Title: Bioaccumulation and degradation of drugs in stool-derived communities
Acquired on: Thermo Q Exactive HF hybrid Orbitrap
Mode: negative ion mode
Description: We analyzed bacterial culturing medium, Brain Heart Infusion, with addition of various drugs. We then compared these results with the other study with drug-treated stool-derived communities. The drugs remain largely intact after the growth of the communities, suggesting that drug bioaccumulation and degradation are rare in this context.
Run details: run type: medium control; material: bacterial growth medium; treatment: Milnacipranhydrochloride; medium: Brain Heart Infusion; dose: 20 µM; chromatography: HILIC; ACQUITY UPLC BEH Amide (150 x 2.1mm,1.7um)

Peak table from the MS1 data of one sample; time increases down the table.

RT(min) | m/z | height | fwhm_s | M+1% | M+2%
2.38 | 284.071 | 3.1e5 | 2 | - | -
2.38 | 149.045 | 2.9e5 | 4 | - | -
2.38 | 352.165 | 2.8e5 | 2 | - | -
2.38 | 240.099 | 2.7e5 | 2 | - | -
2.38 | 272.126 | 2.6e5 | 2 | - | -
2.38 | 258.056 | 2.6e5 | 2 | - | -
2.38 | 361.107 | 2.3e5 | 3 | - | -
2.38 | 389.182 | 2.2e5 | 2 | - | -
2.38 | 243.146 | 2.1e5 | 3 | - | -
2.38 | 235.072 | 2.0e5 | 3 | - | -
2.38 | 355.162 | 1.7e5 | 3 | - | -
2.38 | 461.241 | 1.7e5 | 3 | - | -
2.38 | 652.368 | 1.5e5 | 2 | - | -
2.38 | 343.162 | 1.5e5 | 2 | - | -
2.38 | 500.225 | 1.4e5 | 2 | - | -
2.39 | 174.040 | 1.0e6 | 5 | - | -
2.39 | 296.099 | 1.0e6 | 2 | - | -
2.39 | 68.995 | 7.8e5 | 10 | - | -
2.39 | 201.124 | 5.9e5 | 2 | - | -
2.39 | 545.283 | 5.8e5 | 3 | 28 | -
2.39 | 283.069 | 4.0e5 | 2 | - | -
2.39 | 354.126 | 3.6e5 | 2 | - | -
2.39 | 324.193 | 3.1e5 | 3 | - | -
2.39 | 371.230 | 3.0e5 | 3 | - | -
2.39 | 395.167 | 2.8e5 | 2 | - | -
2.39 | 501.305 | 2.5e5 | 2 | - | -
2.39 | 74.024 | 2.4e5 | 2 | - | -
2.39 | 615.315 | 2.2e5 | 2 | - | -
2.39 | 174.077 | 1.9e5 | 3 | - | -
2.39 | 429.272 | 1.6e5 | 2 | - | -
2.40 | 427.176 | 1.4e6 | 3 | 20 | -
2.40 | 356.183 | 8.0e5 | 3 | 22 | -
2.40 | 551.284 | 8.0e5 | 2 | 23 | -
2.40 | 279.135 | 7.2e5 | 3 | 14 | -
2.40 | 393.200 | 5.3e5 | 2 | - | -
2.40 | 364.128 | 5.2e5 | 4 | 22 | 30
2.40 | 241.094 | 4.9e5 | 4 | - | -
2.40 | 119.010 | 4.8e5 | 2 | - | -
2.40 | 819.427 | 4.7e5 | 3 | 53 | -
2.40 | 273.088 | 4.6e5 | 2 | - | -
2.40 | 399.164 | 4.6e5 | 2 | - | -
2.40 | 387.150 | 4.6e5 | 2 | 21 | -
2.40 | 313.114 | 3.5e5 | 9 | - | -
2.40 | 453.236 | 3.4e5 | 2 | - | -
2.40 | 211.072 | 1.9e5 | 3 | - | -
2.40 | 246.088 | 1.9e5 | 1 | - | -
2.40 | 440.252 | 1.8e5 | 5 | - | -
2.40 | 152.048 | 1.6e5 | 2 | - | -
2.40 | 264.055 | 1.5e5 | 3 | - | -
2.40 | 188.056 | 9.8e5 | 5 | - | -
2.40 | 202.072 | 5.4e5 | 4 | - | -
2.40 | 137.986 | 2.6e5 | 3 | - | -
2.40 | 514.325 | 2.2e5 | 3 | - | -
2.40 | 525.304 | 1.7e5 | 3 | - | -
2.41 | 226.131 | 6.2e5 | 2 | - | -
2.41 | 534.297 | 4.9e5 | 2 | 27 | -
2.41 | 298.177 | 2.7e5 | 4 | - | -
2.41 | 420.235 | 1.9e5 | 2 | - | -
2.41 | 272.137 | 1.4e5 | 2 | - | -
2.42 | 400.170 | 1.4e6 | 2 | 17 | -
2.42 | 573.362 | 1.1e6 | 2 | 23 | -
2.42 | 502.325 | 9.8e5 | 2 | 29 | -
2.42 | 417.199 | 4.3e5 | 2 | - | -
2.42 | 335.183 | 3.5e5 | 2 | - | -
2.42 | 431.288 | 3.3e5 | 2 | - | -
2.42 | 157.061 | 3.2e5 | 3 | - | -
2.42 | 329.133 | 1.8e5 | 2 | - | -
2.42 | 100.003 | 1.6e5 | 3 | - | -
2.42 | 253.119 | 1.4e5 | 4 | - | -
2.42 | 71.544 | 1.4e5 | 3 | - | -
2.42 | 310.078 | 1.0e6 | 2 | - | -
2.42 | 219.044 | 8.3e5 | 3 | 9 | -
2.42 | 728.346 | 6.8e5 | 2 | 52 | -
2.42 | 633.326 | 4.0e5 | 4 | 40 | -
2.42 | 399.108 | 2.5e5 | 2 | - | -
2.42 | 374.087 | 2.2e5 | 2 | - | -
2.42 | 368.120 | 2.1e5 | 4 | - | -
2.42 | 337.126 | 1.8e5 | 3 | - | -
2.42 | 251.117 | 1.4e5 | 2 | - | -
2.42 | 71.545 | 1.3e5 | 3 | - | -
2.43 | 241.083 | 3.9e5 | 2 | - | -
2.43 | 349.173 | 2.9e5 | 2 | - | -
2.43 | 447.246 | 2.8e5 | 2 | - | -
2.43 | 232.082 | 2.5e5 | 3 | - | -
2.43 | 126.055 | 1.8e5 | 4 | - | -
2.43 | 134.864 | 1.7e5 | 6 | - | -
2.43 | 326.110 | 1.7e5 | 2 | - | -
2.43 | 369.215 | 1.5e5 | 5 | - | -
2.43 | 423.202 | 1.4e5 | 2 | - | -
2.43 | 178.976 | 1.3e5 | 2 | - | -
2.43 | 202.997 | 1.3e5 | 3 | - | -
2.44 | 387.225 | 1.0e6 | 2 | 17 | -
2.44 | 293.974 | 1.0e6 | 3 | - | -
2.44 | 146.045 | 9.3e5 | 2 | - | -
2.44 | 61.987 | 6.9e5 | 2 | - | -
2.44 | 397.020 | 4.5e5 | 2 | - | -
2.44 | 343.199 | 4.3e5 | 3 | - | -
2.44 | 98.024 | 4.2e5 | 3 | - | -
2.44 | 369.178 | 4.1e5 | 4 | - | -
2.44 | 237.099 | 3.6e5 | 2 | - | -
2.44 | 370.137 | 3.6e5 | 3 | - | -
2.44 | 193.073 | 3.5e5 | 2 | - | -
2.44 | 201.051 | 3.4e5 | 6 | - | -
2.44 | 274.120 | 3.2e5 | 2 | - | -
2.44 | 516.250 | 3.0e5 | 3 | - | -
2.44 | 513.304 | 2.4e5 | 2 | - | -
2.44 | 484.278 | 2.4e5 | 2 | - | -
2.44 | 272.125 | 2.1e5 | 3 | - | -
2.44 | 413.241 | 2.0e5 | 3 | - | -
2.44 | 185.093 | 2.0e5 | 1 | - | -
2.44 | 283.945 | 1.8e5 | 2 | - | -
2.44 | 273.109 | 1.6e5 | 3 | - | -
2.44 | 387.061 | 1.6e5 | 3 | - | -
2.44 | 387.189 | 1.5e5 | 3 | - | -
2.44 | 373.173 | 1.5e5 | 4 | - | -
2.44 | 216.099 | 1.5e5 | 2 | - | -
2.44 | 457.183 | 1.5e5 | 2 | - | -
2.44 | 212.056 | 1.4e5 | 1 | - | -
2.44 | 419.207 | 1.4e5 | 2 | - | -
2.44 | 405.154 | 1.4e5 | 2 | - | -
2.44 | 836.433 | 1.3e5 | 2 | - | -
2.44 | 256.059 | 1.3e5 | 3 | - | -
2.45 | 113.024 | 1.4e6 | 4 | - | -
2.45 | 287.125 | 1.1e6 | 2 | 12 | -
2.45 | 448.231 | 8.7e5 | 2 | 19 | -
2.45 | 71.013 | 8.5e5 | 4 | - | -
2.45 | 277.119 | 8.1e5 | 3 | 19 | -
2.45 | 355.163 | 7.8e5 | 2 | 17 | -
2.45 | 301.141 | 7.7e5 | 2 | 13 | -
2.45 | 259.049 | 7.2e5 | 2 | - | -
2.45 | 302.136 | 6.4e5 | 2 | - | -
2.45 | 191.019 | 4.3e5 | 3 | - | -
2.45 | 176.002 | 4.2e5 | 4 | - | -
2.45 | 78.985 | 4.1e5 | 2 | - | -
2.45 | 335.073 | 4.0e5 | 2 | - | -
2.45 | 351.060 | 4.0e5 | 2 | - | -
2.45 | 273.088 | 3.7e5 | 2 | - | -
2.45 | 201.088 | 3.6e5 | 4 | - | -
2.45 | 471.283 | 2.9e5 | 2 | - | -
2.45 | 294.083 | 2.7e5 | 2 | - | -
2.45 | 371.230 | 2.7e5 | 4 | - | -
2.45 | 156.093 | 2.7e5 | 3 | - | -
2.45 | 147.029 | 2.6e5 | 4 | - | -
2.45 | 427.256 | 2.4e5 | 4 | - | -
2.45 | 157.025 | 2.3e5 | 2 | - | -
2.45 | 334.978 | 2.3e5 | 2 | - | -
2.45 | 284.045 | 2.1e5 | 4 | - | -
2.45 | 469.230 | 2.0e5 | 2 | - | -
2.45 | 492.257 | 2.0e5 | 2 | - | -
2.45 | 345.131 | 2.0e5 | 3 | - | -
2.45 | 356.066 | 1.9e5 | 3 | - | -
2.45 | 179.100 | 1.7e5 | 3 | - | -
2.45 | 267.010 | 1.6e5 | 4 | - | -
2.45 | 243.099 | 1.6e5 | 3 | - | -
2.45 | 391.139 | 1.4e5 | 2 | - | -
2.45 | 82.953 | 1.4e5 | 3 | - | -
2.45 | 511.270 | 1.4e5 | 3 | - | -
2.45 | 301.177 | 1.4e5 | 3 | - | -
2.45 | 70.029 | 1.4e5 | 2 | - | -
2.45 | 315.120 | 1.3e5 | 3 | - | -
2.45 | 231.098 | 1.4e6 | 2 | 7 | -
2.45 | 242.052 | 9.6e5 | 4 | - | -
2.45 | 445.183 | 9.1e5 | 2 | 25 | -
2.45 | 304.134 | 5.5e5 | 2 | - | -
2.45 | 257.114 | 3.9e5 | 3 | - | -
2.45 | 219.077 | 3.4e5 | 3 | - | -
2.45 | 274.093 | 3.0e5 | 3 | - | -
2.45 | 367.105 | 3.0e5 | 3 | - | -
2.45 | 243.062 | 2.8e5 | 2 | - | -
2.45 | 429.199 | 2.6e5 | 3 | - | -
2.45 | 442.267 | 2.6e5 | 2 | - | -
2.45 | 316.115 | 2.5e5 | 3 | - | -
2.45 | 218.067 | 2.4e5 | 3 | - | -
2.45 | 617.277 | 2.2e5 | 3 | - | -
2.45 | 409.246 | 2.0e5 | 4 | - | -
2.45 | 249.019 | 1.9e5 | 3 | - | -
2.45 | 367.136 | 1.9e5 | 2 | - | -
2.45 | 158.045 | 1.9e5 | 4 | - | -
2.45 | 793.411 | 1.7e5 | 2 | - | -
2.45 | 246.062 | 1.6e5 | 3 | - | -
2.46 | 187.072 | 1.1e6 | 2 | 9 | -
2.46 | 187.941 | 9.9e5 | 3 | - | -
2.46 | 366.180 | 7.5e5 | 3 | 14 | 33
2.46 | 756.395 | 7.2e5 | 3 | 41 | -
2.46 | 233.930 | 2.1e5 | 3 | - | -
2.46 | 227.078 | 2.0e5 | 2 | - | -
2.46 | 175.024 | 1.5e5 | 3 | - | -
2.46 | 245.044 | 1.5e5 | 3 | - | -
2.47 | 142.050 | 1.3e6 | 3 | - | -
2.47 | 322.114 | 7.7e5 | 3 | - | -
2.47 | 510.267 | 6.3e5 | 3 | - | -
2.47 | 232.931 | 4.6e5 | 3 | 22 | -
2.47 | 272.162 | 4.3e5 | 3 | 14 | -
2.47 | 146.938 | 3.3e5 | 7 | - | -
2.47 | 229.937 | 2.8e5 | 3 | - | -
2.47 | 459.199 | 2.1e5 | 3 | - | -
2.47 | 217.083 | 2.1e5 | 2 | - | -
2.47 | 450.246 | 1.5e5 | 2 | - | -
2.47 | 272.024 | 1.5e5 | 2 | - | -
2.47 | 444.197 | 1.4e5 | 2 | - | -
